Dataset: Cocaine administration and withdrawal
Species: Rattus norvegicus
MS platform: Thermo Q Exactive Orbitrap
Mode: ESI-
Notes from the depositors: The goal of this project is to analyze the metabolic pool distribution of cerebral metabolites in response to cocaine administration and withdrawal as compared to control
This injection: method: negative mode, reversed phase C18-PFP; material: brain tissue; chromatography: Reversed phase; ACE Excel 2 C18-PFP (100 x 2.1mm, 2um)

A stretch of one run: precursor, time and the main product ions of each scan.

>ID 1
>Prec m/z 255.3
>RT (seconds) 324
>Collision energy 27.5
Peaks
195.5 / 15
227.3 / 21
237.2 / 246
238.4 / 25
255.2 / 1000
$$$$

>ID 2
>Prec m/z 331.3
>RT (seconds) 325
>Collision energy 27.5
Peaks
232.2 / 58
285.5 / 124
286.3 / 1000
287.3 / 98
312.2 / 41
313.3 / 462
314.4 / 115
$$$$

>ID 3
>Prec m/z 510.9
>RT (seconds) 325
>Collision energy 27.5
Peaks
152.9 / 433
171.1 / 120
227.1 / 631
281.3 / 1000
282.2 / 547
283.3 / 357
335.4 / 44
351.6 / 161
355.5 / 87
398.1 / 118
416.5 / 47
454.1 / 154
456.2 / 50
467.1 / 54
479.3 / 165
491.9 / 97
492.6 / 95
496.3 / 338
497.4 / 150
$$$$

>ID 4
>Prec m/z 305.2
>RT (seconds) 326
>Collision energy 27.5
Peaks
207.3 / 85
261.2 / 1000
262.4 / 52
285.3 / 63
287.1 / 323
288.2 / 55
303.3 / 58
$$$$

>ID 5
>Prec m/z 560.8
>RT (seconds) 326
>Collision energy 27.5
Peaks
255.2 / 84
281.3 / 41
295.8 / 60
427.4 / 1000
428.5 / 271
429.5 / 150
517.4 / 59
$$$$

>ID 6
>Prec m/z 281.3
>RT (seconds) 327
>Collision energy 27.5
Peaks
222.3 / 45
262.7 / 84
263.3 / 844
264.3 / 89
281.3 / 1000
$$$$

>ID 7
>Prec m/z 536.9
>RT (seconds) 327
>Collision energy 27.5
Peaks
207.2 / 141
293.4 / 162
297.2 / 74
310.3 / 417
311.3 / 455
336.4 / 777
352.3 / 172
488.7 / 89
504.5 / 356
506.5 / 1000
507.6 / 44
518.6 / 59
$$$$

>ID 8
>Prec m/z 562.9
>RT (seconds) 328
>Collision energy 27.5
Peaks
207.3 / 373
221.0 / 162
245.4 / 676
268.4 / 375
281.1 / 168
282.2 / 138
297.4 / 756
310.7 / 791
325.3 / 146
336.5 / 366
338.4 / 121
352.6 / 138
356.9 / 195
400.4 / 199
406.6 / 296
423.6 / 152
428.2 / 861
429.3 / 721
430.5 / 508
431.5 / 1000
433.4 / 515
450.7 / 299
500.4 / 305
501.1 / 138
519.6 / 792
521.3 / 232
530.6 / 161
562.6 / 307
$$$$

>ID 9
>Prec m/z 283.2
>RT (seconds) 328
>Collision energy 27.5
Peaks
262.3 / 53
263.2 / 123
264.2 / 1000
265.3 / 42
283.5 / 113
$$$$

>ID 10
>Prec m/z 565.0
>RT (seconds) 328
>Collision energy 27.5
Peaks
281.4 / 1000
282.2 / 200
$$$$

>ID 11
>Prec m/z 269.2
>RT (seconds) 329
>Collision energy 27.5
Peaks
251.3 / 238
252.4 / 44
269.3 / 1000
$$$$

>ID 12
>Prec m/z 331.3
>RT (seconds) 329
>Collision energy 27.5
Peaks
233.2 / 126
287.3 / 851
288.2 / 77
313.3 / 1000
314.2 / 238
331.3 / 53
$$$$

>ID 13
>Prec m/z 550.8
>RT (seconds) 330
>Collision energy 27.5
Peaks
238.6 / 46
269.2 / 1000
270.4 / 95
271.1 / 52
281.3 / 166
283.2 / 75
297.1 / 389
307.2 / 54
310.6 / 67
361.2 / 59
417.5 / 46
418.5 / 57
419.4 / 65
433.5 / 78
463.6 / 59
467.1 / 52
475.2 / 68
479.5 / 48
487.6 / 84
489.4 / 68
503.2 / 72
505.3 / 61
507.3 / 88
519.4 / 112
531.5 / 102
532.5 / 47
533.5 / 99
$$$$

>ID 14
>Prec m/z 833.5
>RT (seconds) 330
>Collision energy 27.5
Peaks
241.1 / 162
255.2 / 409
256.3 / 51
279.3 / 224
280.2 / 45
297.1 / 148
391.2 / 624
392.2 / 98
415.1 / 71
553.3 / 1000
554.3 / 219
571.2 / 203
572.2 / 48
577.3 / 211
578.4 / 48
699.7 / 91
700.6 / 55
741.6 / 93
742.6 / 41
$$$$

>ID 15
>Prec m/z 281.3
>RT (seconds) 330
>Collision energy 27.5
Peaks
263.3 / 1000
264.4 / 45
281.2 / 101
$$$$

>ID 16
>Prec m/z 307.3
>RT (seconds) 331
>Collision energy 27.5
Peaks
271.1 / 86
287.5 / 92
289.2 / 1000
290.3 / 238
$$$$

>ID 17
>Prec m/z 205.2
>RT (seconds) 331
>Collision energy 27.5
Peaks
189.1 / 34
190.0 / 8
205.2 / 1000
$$$$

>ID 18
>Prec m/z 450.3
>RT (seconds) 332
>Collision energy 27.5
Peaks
253.2 / 1000
254.2 / 140
$$$$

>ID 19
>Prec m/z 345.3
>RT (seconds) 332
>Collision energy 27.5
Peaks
313.3 / 1000
314.3 / 157
$$$$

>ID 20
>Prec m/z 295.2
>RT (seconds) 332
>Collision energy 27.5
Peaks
177.1 / 58
221.2 / 63
237.1 / 90
239.3 / 57
265.6 / 78
277.3 / 1000
278.2 / 248
279.2 / 73
280.3 / 91
282.1 / 63
295.1 / 384
$$$$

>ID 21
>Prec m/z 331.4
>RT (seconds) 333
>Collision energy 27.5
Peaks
313.3 / 1000
314.2 / 138
$$$$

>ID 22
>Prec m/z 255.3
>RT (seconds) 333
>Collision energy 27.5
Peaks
102.0 / 5
111.1 / 8
137.2 / 6
178.9 / 5
181.1 / 11
182.0 / 11
183.1 / 7
210.2 / 22
211.2 / 24
212.2 / 11
222.1 / 13
223.4 / 15
224.1 / 7
227.0 / 8
236.2 / 35
237.3 / 123
238.3 / 23
239.2 / 24
255.2 / 1000
$$$$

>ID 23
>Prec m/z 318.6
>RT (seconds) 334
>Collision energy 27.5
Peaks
285.1 / 43
297.4 / 146
298.5 / 1000
299.4 / 301
318.7 / 67
$$$$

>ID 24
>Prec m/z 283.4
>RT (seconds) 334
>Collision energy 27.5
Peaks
155.1 / 36
187.4 / 67
197.1 / 63
226.7 / 36
253.0 / 44
265.2 / 874
266.4 / 93
283.2 / 1000
$$$$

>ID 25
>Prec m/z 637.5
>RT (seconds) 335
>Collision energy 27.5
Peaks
295.3 / 62
317.5 / 380
318.5 / 1000
331.5 / 45
353.6 / 58
378.5 / 58
379.4 / 90
505.3 / 572
506.3 / 210
604.6 / 47
$$$$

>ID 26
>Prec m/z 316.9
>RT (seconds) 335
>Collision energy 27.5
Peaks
285.3 / 58
289.6 / 55
295.4 / 89
296.4 / 62
297.6 / 1000
298.9 / 78
$$$$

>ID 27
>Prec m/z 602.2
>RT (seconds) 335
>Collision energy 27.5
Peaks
214.7 / 716
253.3 / 133
265.0 / 113
283.4 / 1000
284.0 / 180
294.9 / 516
301.4 / 231
316.8 / 110
317.4 / 155
332.3 / 155
354.4 / 192
365.0 / 146
383.2 / 296
421.2 / 116
462.4 / 169
475.5 / 383
501.7 / 170
503.8 / 246
516.5 / 338
527.4 / 416
544.4 / 145
545.5 / 239
546.4 / 136
555.8 / 109
557.4 / 543
573.4 / 190
583.7 / 706
600.5 / 242
$$$$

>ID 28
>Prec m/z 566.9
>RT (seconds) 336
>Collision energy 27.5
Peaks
187.9 / 88
239.4 / 68
265.1 / 92
298.6 / 98
306.2 / 92
313.1 / 343
336.1 / 164
337.6 / 67
353.3 / 88
363.3 / 137
366.4 / 94
380.5 / 129
425.5 / 98
465.4 / 131
477.4 / 157
480.5 / 152
493.3 / 64
507.3 / 94
509.6 / 171
511.9 / 182
518.8 / 162
519.8 / 98
523.6 / 157
534.5 / 184
535.7 / 518
539.2 / 62
549.7 / 1000
550.6 / 348
$$$$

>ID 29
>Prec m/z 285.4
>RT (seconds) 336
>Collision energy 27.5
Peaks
266.3 / 1000
267.4 / 218
285.4 / 142
$$$$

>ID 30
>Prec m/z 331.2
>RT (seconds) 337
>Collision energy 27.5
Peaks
313.3 / 1000
314.3 / 169
$$$$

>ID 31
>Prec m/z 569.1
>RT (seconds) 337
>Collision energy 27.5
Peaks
283.2 / 1000
284.3 / 226
407.3 / 102
$$$$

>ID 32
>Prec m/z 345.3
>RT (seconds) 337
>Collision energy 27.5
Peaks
313.3 / 1000
314.3 / 228
331.3 / 47
$$$$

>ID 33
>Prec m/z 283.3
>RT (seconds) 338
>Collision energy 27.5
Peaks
199.1 / 42
265.2 / 637
266.8 / 89
283.2 / 1000
$$$$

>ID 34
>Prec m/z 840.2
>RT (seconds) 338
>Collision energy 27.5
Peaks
693.4 / 215
719.4 / 260
720.4 / 67
763.4 / 48
778.5 / 1000
$$$$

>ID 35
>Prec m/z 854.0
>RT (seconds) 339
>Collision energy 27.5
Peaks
393.4 / 45
439.3 / 46
454.4 / 41
550.4 / 103
591.4 / 40
614.2 / 42
635.3 / 131
674.5 / 85
688.5 / 56
689.7 / 108
690.5 / 331
705.4 / 211
706.3 / 82
722.3 / 47
723.5 / 80
724.5 / 63
731.4 / 82
732.5 / 43
762.7 / 64
764.6 / 46
790.4 / 1000
791.4 / 364
792.6 / 52
808.5 / 53
823.7 / 72
835.6 / 43
837.7 / 74
838.8 / 86
$$$$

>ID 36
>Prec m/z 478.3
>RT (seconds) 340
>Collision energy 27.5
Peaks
281.2 / 1000
$$$$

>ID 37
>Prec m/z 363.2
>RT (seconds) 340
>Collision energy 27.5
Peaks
271.1 / 1000
289.2 / 568
$$$$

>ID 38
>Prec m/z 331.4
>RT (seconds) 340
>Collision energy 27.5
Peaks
313.3 / 1000
314.3 / 152
$$$$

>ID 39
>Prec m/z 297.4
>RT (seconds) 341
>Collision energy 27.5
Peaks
171.0 / 104
183.0 / 122
199.1 / 44
268.6 / 62
269.4 / 49
279.2 / 1000
280.2 / 178
281.1 / 92
297.2 / 232
$$$$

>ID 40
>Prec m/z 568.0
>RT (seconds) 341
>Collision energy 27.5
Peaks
407.2 / 1000
$$$$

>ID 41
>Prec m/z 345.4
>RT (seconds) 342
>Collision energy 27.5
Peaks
313.3 / 1000
314.3 / 158
$$$$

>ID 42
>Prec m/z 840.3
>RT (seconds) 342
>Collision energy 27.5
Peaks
693.4 / 262
719.4 / 292
720.4 / 54
763.4 / 42
777.8 / 87
778.5 / 1000
$$$$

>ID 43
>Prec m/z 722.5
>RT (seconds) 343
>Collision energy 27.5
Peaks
259.3 / 119
303.2 / 1000
304.3 / 85
418.3 / 52
436.3 / 461
437.4 / 44
$$$$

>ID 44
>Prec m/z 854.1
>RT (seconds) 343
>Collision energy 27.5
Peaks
281.4 / 128
283.1 / 114
434.1 / 157
635.5 / 118
672.6 / 89
674.8 / 147
689.6 / 81
690.8 / 265
705.5 / 148
706.4 / 215
719.6 / 336
723.5 / 116
731.5 / 170
737.4 / 83
774.6 / 175
775.6 / 120
776.6 / 121
778.5 / 541
790.4 / 1000
791.3 / 305
792.5 / 333
793.4 / 140
818.4 / 90
825.2 / 85
835.0 / 135
836.3 / 102
837.7 / 163
838.6 / 217
$$$$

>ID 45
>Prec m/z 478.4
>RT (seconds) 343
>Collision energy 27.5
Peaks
281.2 / 1000
282.3 / 86
$$$$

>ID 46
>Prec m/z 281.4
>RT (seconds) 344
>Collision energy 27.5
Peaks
169.0 / 48
222.2 / 45
237.4 / 66
248.1 / 52
253.2 / 68
262.1 / 352
263.3 / 1000
264.3 / 239
281.3 / 801
$$$$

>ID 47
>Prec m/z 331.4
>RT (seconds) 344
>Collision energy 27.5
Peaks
313.3 / 1000
314.3 / 251
331.3 / 42
$$$$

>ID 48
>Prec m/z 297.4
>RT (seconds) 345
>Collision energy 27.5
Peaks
172.9 / 43
188.2 / 44
202.1 / 78
228.1 / 80
252.2 / 69
253.1 / 130
269.4 / 48
278.3 / 78
279.3 / 1000
280.3 / 185
281.3 / 107
282.2 / 87
294.2 / 97
297.3 / 543
$$$$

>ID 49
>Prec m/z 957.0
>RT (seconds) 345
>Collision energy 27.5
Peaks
281.2 / 119
478.3 / 1000
$$$$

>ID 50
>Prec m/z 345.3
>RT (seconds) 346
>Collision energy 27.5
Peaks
313.2 / 1000
314.4 / 156
$$$$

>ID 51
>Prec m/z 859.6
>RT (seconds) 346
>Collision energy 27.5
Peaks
241.0 / 73
279.2 / 172
281.3 / 629
282.3 / 99
297.1 / 105
415.4 / 124
417.2 / 668
418.2 / 95
577.3 / 223
579.2 / 1000
580.4 / 234
597.3 / 233
$$$$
